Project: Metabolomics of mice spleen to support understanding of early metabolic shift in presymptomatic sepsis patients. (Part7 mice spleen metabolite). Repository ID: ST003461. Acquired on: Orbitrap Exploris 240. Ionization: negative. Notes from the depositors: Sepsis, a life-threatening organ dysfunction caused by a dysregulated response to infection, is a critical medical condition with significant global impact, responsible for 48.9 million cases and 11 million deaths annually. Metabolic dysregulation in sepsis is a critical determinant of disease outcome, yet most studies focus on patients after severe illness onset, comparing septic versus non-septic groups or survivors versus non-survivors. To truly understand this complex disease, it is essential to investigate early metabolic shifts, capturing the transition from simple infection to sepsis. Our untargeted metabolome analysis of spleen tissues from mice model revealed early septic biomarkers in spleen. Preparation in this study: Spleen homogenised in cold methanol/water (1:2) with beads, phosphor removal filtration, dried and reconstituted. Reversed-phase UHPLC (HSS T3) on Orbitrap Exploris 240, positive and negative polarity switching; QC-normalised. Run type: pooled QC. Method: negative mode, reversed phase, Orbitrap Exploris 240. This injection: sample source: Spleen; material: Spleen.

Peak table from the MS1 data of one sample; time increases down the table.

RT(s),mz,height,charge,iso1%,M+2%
596,200.859,5.5e4,-,-,-
600,606.039,3.0e5,1,47,24
600,596.010,1.6e5,1,47,54
600,102.934,8.3e4,-,-,-
602,588.331,2.3e5,1,36,-
602,219.951,8.5e4,-,-,-
602,564.331,1.1e5,-,-,-
602,223.901,8.6e4,-,-,-
603,407.187,1.4e5,-,-,-
603,475.175,6.0e4,-,-,-
603,485.130,6.0e4,-,-,-
603,102.949,3.8e5,-,-,-
603,328.098,2.4e5,1,22,-
603,341.076,6.8e4,-,-,-
603,390.098,5.4e4,-,-,-
605,462.889,9.5e4,-,-,-
605,102.934,7.8e4,-,-,-
606,171.947,5.7e4,-,-,-
609,223.900,9.3e4,-,-,-
615,381.232,4.1e5,1,19,-
618,672.780,5.5e4,-,-,-
619,219.950,1.1e5,-,-,-
622,102.934,7.9e4,-,-,-
626,241.914,6.2e4,-,-,-
626,200.859,5.9e4,-,-,-
627,223.901,9.2e4,-,-,-
627,219.950,8.5e4,-,-,-
628,425.258,2.7e5,1,25,-
629,102.934,7.0e4,-,-,-
634,102.934,6.3e4,-,-,-
635,469.284,1.5e5,1,32,-
635,223.901,1.1e5,-,-,-
643,513.311,1.0e5,-,-,-
643,219.951,8.6e4,-,-,-
645,219.951,8.7e4,-,-,-
646,223.901,8.6e4,-,-,-
648,102.934,7.4e4,-,-,-
648,321.210,8.1e4,-,-,-
650,557.337,6.9e4,-,-,-
652,102.934,7.8e4,-,-,-
653,223.901,9.7e4,-,-,-
655,102.934,7.7e4,-,-,-
656,83.931,6.9e4,-,-,-
656,200.859,6.5e4,-,-,-
656,127.942,5.5e4,-,-,-
658,339.807,6.5e4,-,-,-
658,619.767,5.6e4,-,-,-
659,219.951,9.3e4,-,-,-
661,102.933,6.2e4,-,-,-
662,223.900,7.5e4,-,-,-
666,219.951,8.2e4,-,-,-
666,209.923,8.0e4,-,-,-
667,223.901,1.0e5,-,-,-
671,223.901,9.3e4,-,-,-
672,219.951,8.4e4,-,-,-
672,102.934,7.4e4,-,-,-
674,102.933,7.5e4,-,-,-
677,219.951,1.1e5,-,-,-
678,102.933,7.3e4,-,-,-
681,610.810,5.5e4,-,-,-
685,102.934,7.3e4,-,-,-
687,241.914,6.5e4,-,-,-
688,223.901,1.1e5,-,-,-
688,102.934,6.1e4,-,-,-
689,219.951,9.8e4,-,-,-
691,102.933,7.4e4,-,-,-
700,102.933,5.9e4,-,-,-
706,680.058,9.6e4,1,57,42
706,102.934,7.3e4,-,-,-
706,670.029,5.7e4,1,51,-
706,223.901,1.1e5,-,-,-
707,212.921,6.0e4,-,-,-
707,175.962,5.7e4,-,-,-
716,223.901,1.1e5,-,-,-
716,134.895,9.8e4,-,-,-
716,241.914,6.7e4,-,-,-
716,207.931,5.7e4,-,-,-
716,201.866,5.4e4,-,-,-
717,219.951,9.2e4,-,-,-
718,102.934,7.3e4,-,-,-
725,102.934,7.8e4,-,-,-
729,219.951,9.1e4,-,-,-
730,102.933,6.8e4,-,-,-
732,223.901,1.2e5,-,-,-
735,223.901,1.0e5,-,-,-
737,119.908,2.3e5,-,-,-
737,200.859,9.5e4,-,-,-
737,241.914,5.9e4,-,-,-
739,223.901,1.1e5,-,-,-
742,219.951,1.1e5,-,-,-
742,604.792,5.5e4,-,-,-
744,102.934,7.1e4,-,-,-
751,219.951,1.2e5,-,-,-
751,223.901,1.1e5,-,-,-
754,223.902,1.1e5,-,-,-
755,102.934,8.3e4,-,-,-
756,174.926,6.9e4,-,-,-
756,83.931,5.5e4,-,-,-
758,102.934,8.4e4,-,-,-
766,223.901,1.0e5,-,-,-
775,223.901,1.0e5,-,-,-
775,219.951,9.5e4,-,-,-
776,200.859,6.8e4,-,-,-
777,241.914,5.7e4,-,-,-
781,464.164,9.9e4,-,-,-
781,474.193,5.7e4,-,-,-
782,454.135,1.1e5,1,28,92
783,102.934,6.6e4,-,-,-
787,102.934,7.4e4,-,-,-
790,223.901,1.0e5,-,-,-
791,223.901,1.0e5,-,-,-
792,219.951,1.0e5,-,-,-
794,102.933,6.6e4,-,-,-
796,223.901,1.4e5,-,-,-
796,200.859,8.7e4,-,-,-
796,183.856,8.4e4,-,-,-
796,209.923,7.8e4,-,-,-
796,132.923,5.6e4,-,-,-
802,223.901,9.3e4,-,-,-
804,102.934,7.5e4,-,-,-
806,101.941,3.2e5,-,-,-
807,223.901,1.2e5,-,-,-
808,102.934,7.4e4,-,-,-
815,219.951,1.0e5,-,-,-
817,102.934,8.7e4,-,-,-
822,102.933,8.2e4,-,-,-
826,223.901,1.2e5,-,-,-
826,212.911,9.9e4,-,-,-
828,219.951,8.9e4,-,-,-
831,175.962,5.9e4,-,-,-
831,102.934,7.7e4,-,-,-
835,219.951,1.0e5,-,-,-
845,102.934,7.2e4,-,-,-
848,223.901,9.5e4,-,-,-
848,102.933,7.3e4,-,-,-
854,219.951,8.9e4,-,-,-
858,223.902,1.2e5,-,-,-
864,445.239,7.3e4,-,-,-
864,450.184,1.2e5,1,31,-
865,470.198,9.2e4,-,-,-
865,487.170,6.9e4,-,-,-
865,304.914,6.6e4,-,-,-
866,503.156,9.0e4,-,-,-
866,501.155,6.8e4,-,-,-
866,444.106,6.8e4,-,-,-
866,440.156,6.4e4,-,-,-
866,425.170,2.4e5,1,29,-
866,460.213,1.7e5,1,28,-
866,383.190,1.6e5,1,26,-
866,402.163,1.5e5,1,35,27
866,454.135,1.5e5,1,28,-
867,474.193,2.7e5,1,30,-
867,464.164,2.1e5,-,-,-
867,219.951,1.3e5,-,-,-
867,473.191,6.8e4,-,-,-
868,456.132,9.3e4,-,-,-
868,466.161,6.5e4,-,-,-
868,500.156,5.7e4,-,-,-
868,575.125,5.6e4,-,-,-
868,446.103,5.6e4,-,-,-
868,265.148,5.5e4,-,-,-
871,102.934,8.2e4,-,-,-
874,223.901,1.3e5,-,-,-
875,219.951,9.3e4,-,-,-
883,223.901,9.9e4,-,-,-
884,219.951,9.0e4,-,-,-
890,223.901,1.0e5,-,-,-
